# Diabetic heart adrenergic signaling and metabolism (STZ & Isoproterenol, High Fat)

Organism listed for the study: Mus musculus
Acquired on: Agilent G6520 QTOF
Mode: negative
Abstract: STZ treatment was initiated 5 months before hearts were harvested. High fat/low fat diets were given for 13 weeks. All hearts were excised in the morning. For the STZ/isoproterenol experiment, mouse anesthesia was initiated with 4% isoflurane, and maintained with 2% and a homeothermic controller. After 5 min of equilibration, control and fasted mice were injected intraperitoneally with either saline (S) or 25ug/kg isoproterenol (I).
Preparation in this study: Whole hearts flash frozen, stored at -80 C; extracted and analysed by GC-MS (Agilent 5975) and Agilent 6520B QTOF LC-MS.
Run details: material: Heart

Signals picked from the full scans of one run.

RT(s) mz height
1523 154.936 2.0e4
1523 233.027 1.7e3
1524 350.840 1.3e3
1526 980.977 2.1e4
1528 474.818 2.1e3
1531 398.842 1.5e3
1533 487.257 1.3e3
1534 230.902 1.8e3
1535 397.844 1.8e3
1536 194.914 2.9e3
1538 534.783 1.4e3
1540 335.884 2.8e3
1544 257.909 3.1e3
1545 338.877 2.1e3
1551 312.889 4.1e3
1552 314.887 2.1e3
1553 314.889 1.9e3
1554 337.880 2.6e3
1555 156.935 2.4e3
1557 116.953 2.8e3
1557 311.889 1.9e3
1557 442.845 1.3e3
1558 174.944 3.3e3
1558 233.028 1.7e3
1559 258.906 1.1e4
1559 262.990 3.7e3
1559 194.918 3.0e3
1560 487.263 1.3e3
1562 336.880 1.0e4
1562 352.840 1.6e3
1567 330.900 1.8e3
1573 233.031 1.8e3
1574 259.906 2.2e3
1575 380.885 1.4e3
1576 194.910 2.5e3
1577 275.089 1.3e3
1578 289.893 1.3e3
1582 435.255 1.3e3
1583 293.874 1.5e3
1584 194.902 2.8e3
1585 501.252 1.7e3
1586 196.892 2.4e3
1586 247.030 2.1e3
1586 474.247 1.6e3
1586 418.222 1.5e3
1587 432.241 3.2e3
1587 404.212 1.4e3
1588 529.264 1.7e3
1588 592.294 1.5e3
1588 268.884 1.4e3
1588 527.249 1.4e3
1588 639.292 1.3e3
1589 635.329 2.9e3
1589 515.261 2.1e3
1589 619.317 1.8e3
1589 474.254 1.6e3
1589 486.230 1.6e3
1589 531.259 1.5e3
1589 574.283 1.4e3
1589 664.304 1.4e3
1589 460.254 1.3e3
1589 514.242 1.3e3
1589 502.249 1.3e3
1590 617.318 2.8e3
1590 473.260 2.5e3
1590 475.273 2.3e3
1590 446.246 2.1e3
1590 659.325 1.6e3
1590 679.327 1.4e3
1590 623.315 1.4e3
1590 703.333 1.4e3
1590 514.249 1.3e3
1591 488.254 2.2e3
1591 618.315 2.1e3
1591 715.339 1.9e3
1591 470.230 1.6e3
1591 530.281 1.5e3
1591 662.323 1.5e3
1591 621.319 1.5e3
1591 639.308 1.4e3
1591 490.263 1.4e3
1591 647.326 1.4e3
1591 605.309 1.4e3
1591 649.325 1.4e3
1591 590.306 1.3e3
1591 626.305 1.3e3
1591 606.309 1.3e3
1592 661.339 3.1e3
1592 645.328 2.2e3
1592 683.322 2.1e3
1592 665.314 2.0e3
1592 677.327 1.6e3
1592 684.317 1.5e3
1592 625.320 1.5e3
1592 651.326 1.5e3
1592 705.332 1.4e3
1592 660.324 1.3e3
1592 693.331 1.3e3
1592 658.311 1.3e3
1593 607.353 3.6e3
1593 663.330 2.5e3
1593 675.332 2.1e3
1593 637.325 2.1e3
1593 729.332 2.1e3
1593 691.335 2.0e3
1593 462.254 1.9e3
1593 681.324 1.9e3
1593 689.332 1.9e3
1593 608.341 1.8e3
1593 725.349 1.7e3
1593 713.331 1.7e3
1593 636.325 1.6e3
1593 631.306 1.6e3
1593 692.322 1.3e3
1593 593.300 1.3e3
1593 837.391 1.3e3
1593 771.356 1.3e3
1594 617.321 3.3e3
1594 463.251 2.3e3
1594 682.324 2.0e3
1594 657.312 1.8e3
1594 644.323 1.7e3
1594 664.325 1.6e3
1594 712.321 1.5e3
1594 687.336 1.5e3
1594 740.345 1.5e3
1594 756.362 1.4e3
1594 460.263 1.4e3
1594 653.327 1.4e3
1594 716.352 1.3e3
1594 779.357 1.3e3
1594 707.342 1.3e3
1595 501.245 2.1e3
1595 709.325 2.0e3
1595 685.328 1.9e3
1595 656.312 1.8e3
1595 490.276 1.8e3
1595 741.347 1.5e3
1595 714.332 1.5e3
1595 754.352 1.5e3
1595 664.312 1.4e3
1595 669.334 1.4e3
1595 783.370 1.4e3
1595 630.303 1.4e3
1595 819.362 1.4e3
1595 817.383 1.3e3
1595 745.343 1.3e3
1596 673.337 4.2e3
1596 671.314 2.3e3
1596 711.329 1.9e3
1596 757.352 1.9e3
1596 609.325 1.8e3
1596 339.016 1.6e3
1596 717.350 1.5e3
1596 809.377 1.4e3
1596 767.336 1.4e3
1596 723.335 1.4e3
1596 718.345 1.3e3
1596 773.360 1.3e3
1596 749.339 1.3e3
1597 643.333 3.5e3
1597 727.332 3.0e3
1597 697.323 2.8e3
1597 755.361 2.6e3
1597 737.334 2.0e3
1597 655.325 1.8e3
1597 765.335 1.8e3
1597 505.255 1.5e3
1597 741.337 1.5e3
1597 582.329 1.5e3
1597 529.273 1.4e3
1597 474.261 1.3e3
1598 699.349 4.8e3
1598 753.345 3.0e3
1598 737.343 1.6e3
1598 736.335 1.5e3
1598 829.376 1.4e3
1598 769.346 1.4e3
1598 710.320 1.4e3
1599 847.394 1.8e3
1599 268.886 1.7e3
1599 476.300 1.7e3
1599 517.259 1.7e3
1599 789.336 1.4e3
1599 845.373 1.3e3
1600 461.254 4.9e3
1600 735.342 2.2e3
1600 793.353 1.7e3
1600 763.322 1.6e3
1601 447.253 3.7e3
1601 459.283 2.4e3
1601 423.253 1.9e3
1601 445.262 1.8e3
1601 618.320 1.4e3
1601 504.278 1.4e3
1601 794.350 1.3e3
1601 885.381 1.3e3
1602 487.260 6.0e3
1602 275.204 2.7e3
1602 729.334 2.0e3
1602 791.351 2.0e3
1602 274.038 1.5e3
1603 433.274 1.0e4
1603 503.254 2.6e3
1603 591.308 2.6e3
1603 416.248 2.5e3
1603 450.281 1.6e3
1603 565.298 1.4e3
1604 390.233 2.9e3
1604 491.249 1.6e3
1604 592.304 1.4e3
1604 249.020 1.3e3
1605 407.259 7.2e3
1605 581.340 4.1e3
1605 489.257 3.5e3
1605 463.257 2.3e3
1605 443.099 2.2e3
1605 242.162 2.0e3
1605 365.205 1.4e3
1606 488.262 2.1e3
1607 435.260 2.7e3
1607 448.249 1.6e3
1607 369.098 1.5e3
1608 455.111 4.4e3
1608 247.029 2.6e3
1609 59.009 2.7e4
1609 289.041 1.4e4
1609 449.268 3.6e3
1609 401.128 2.6e3
1609 515.263 1.7e3
1609 233.032 1.5e3
1610 211.066 7.4e4
1610 93.027 4.8e4
1610 271.085 2.9e4
1610 325.015 2.0e4
1610 679.188 4.2e3
1610 402.990 3.2e3
1610 563.095 2.2e3
1610 393.012 1.7e3
1610 428.987 1.4e3
1611 157.112 4.1e3
1611 476.307 1.6e3
1611 509.109 1.4e3
1612 230.972 2.0e3
1612 174.047 1.7e3
1613 401.030 1.6e3
1614 248.958 4.9e3
1614 309.084 2.2e3
1614 476.302 1.6e3
1616 399.033 2.7e3
1616 275.090 1.5e3
1617 280.968 2.7e3
1617 209.921 1.3e3
1619 171.127 4.0e3
1619 444.221 1.5e3
1619 491.254 1.3e3
1619 347.192 1.3e3
1620 249.017 1.5e3
1621 330.962 4.2e3
1621 394.957 1.6e3
1621 501.242 1.4e3
1622 285.082 2.1e4
1624 637.322 1.4e3
1625 380.957 7.4e3
1625 444.951 3.2e3
1628 521.084 6.2e3
1629 430.953 7.3e3
1629 494.945 3.5e3
1629 517.252 1.4e3
1630 199.157 2.5e3
1630 233.029 1.6e3
1630 408.135 1.4e3
1630 462.255 1.3e3
1631 519.085 1.1e4
1634 465.111 1.0e4
1634 544.942 2.0e3
1634 275.204 1.3e3
1635 480.948 3.3e3
1635 268.884 1.3e3
1636 176.884 1.3e3
1638 360.105 1.4e3
1638 530.943 1.4e3
1638 501.247 1.3e3
1640 435.255 1.4e3
1641 265.133 1.2e4
1641 359.099 3.4e3
1641 543.075 3.2e3
1641 312.892 1.5e3
1643 227.188 5.5e3
1644 545.076 1.7e3
1644 579.051 1.6e3
1645 297.136 1.6e3
1645 279.146 1.3e3
1646 405.136 9.9e4
1646 441.111 8.8e4
1646 427.117 2.9e3
1646 517.119 1.3e3
1647 635.182 2.5e3
1647 309.158 1.5e3
1647 569.071 1.3e3
1647 330.960 1.3e3
1648 435.260 1.4e3
1650 473.265 1.3e3
1651 241.203 3.9e3
1653 311.151 4.3e3
1653 176.888 1.4e3
1654 503.253 1.3e3
1655 421.206 1.4e4
1655 233.031 1.7e3
1656 293.162 5.7e3
1656 233.028 1.5e3
1658 367.217 1.3e3
1658 581.339 1.3e3
1659 325.166 5.0e3
1661 396.843 1.5e3
1662 255.218 2.4e4
1662 713.154 1.9e3
1665 307.177 1.9e3
1665 337.187 1.4e3
1668 515.127 4.0e3
1668 233.030 1.5e3
1670 479.152 4.5e3
1670 339.181 2.9e3
1670 449.266 1.3e3
1671 461.256 1.9e3
1674 176.887 1.4e3
1675 269.232 2.6e3
1678 321.191 2.0e3
1686 285.081 1.4e3
1689 330.901 1.6e3
1692 283.248 1.5e4
1693 247.029 2.2e3
1698 367.224 3.2e3
1698 447.249 1.5e3
1700 176.884 1.5e3
1704 465.105 1.7e3
1705 391.268 8.6e3
1706 638.179 4.2e3
1709 635.179 1.8e4
1709 599.204 1.4e4
1709 247.031 2.1e3
1709 390.281 1.3e3
1710 233.029 1.9e3
1711 331.250 1.4e4
1712 289.042 2.4e3
1718 272.867 3.6e3
1718 233.031 1.7e3
1719 174.047 1.4e3
1720 232.980 1.6e3
1725 487.257 1.3e3
1729 695.144 1.5e3
1730 177.028 1.3e3
1732 937.965 1.5e3
1732 259.906 1.5e3
1733 659.168 2.2e3
1739 275.090 1.7e3
1739 249.020 1.3e3
1743 195.894 1.6e3
1744 233.029 2.0e3
1751 234.909 2.7e3
1753 198.942 2.0e3
1757 176.885 1.8e3
1757 332.255 1.5e3
1759 292.874 1.7e3
1759 174.047 1.4e3
1760 312.891 2.2e3
1764 232.981 1.6e3
1764 177.029 1.4e3
1765 176.887 1.4e3
1771 329.270 1.0e4
1772 389.288 7.0e3
1772 330.902 1.4e3
1774 330.272 3.0e3
1777 793.275 1.9e3
1779 247.030 2.8e3
1779 330.960 1.3e3
1780 195.893 1.3e3
1783 959.941 1.3e3
1784 285.082 1.7e3
1784 430.954 1.3e3
1787 208.057 1.6e3
1788 259.907 1.5e3
1790 794.277 1.5e3
1797 233.030 2.2e3
1800 465.105 1.4e3
1801 829.250 2.9e3
1801 831.249 1.9e3
1801 176.887 1.5e3
1804 793.276 2.4e3
1804 232.984 1.7e3
1805 830.252 1.8e3
1808 233.029 2.0e3
1810 292.875 1.6e3
1811 248.960 1.4e3
1811 249.020 1.3e3
1811 330.902 1.3e3
1816 367.224 1.6e3
1819 232.981 1.8e3
1819 275.091 1.6e3
1820 262.991 1.8e3
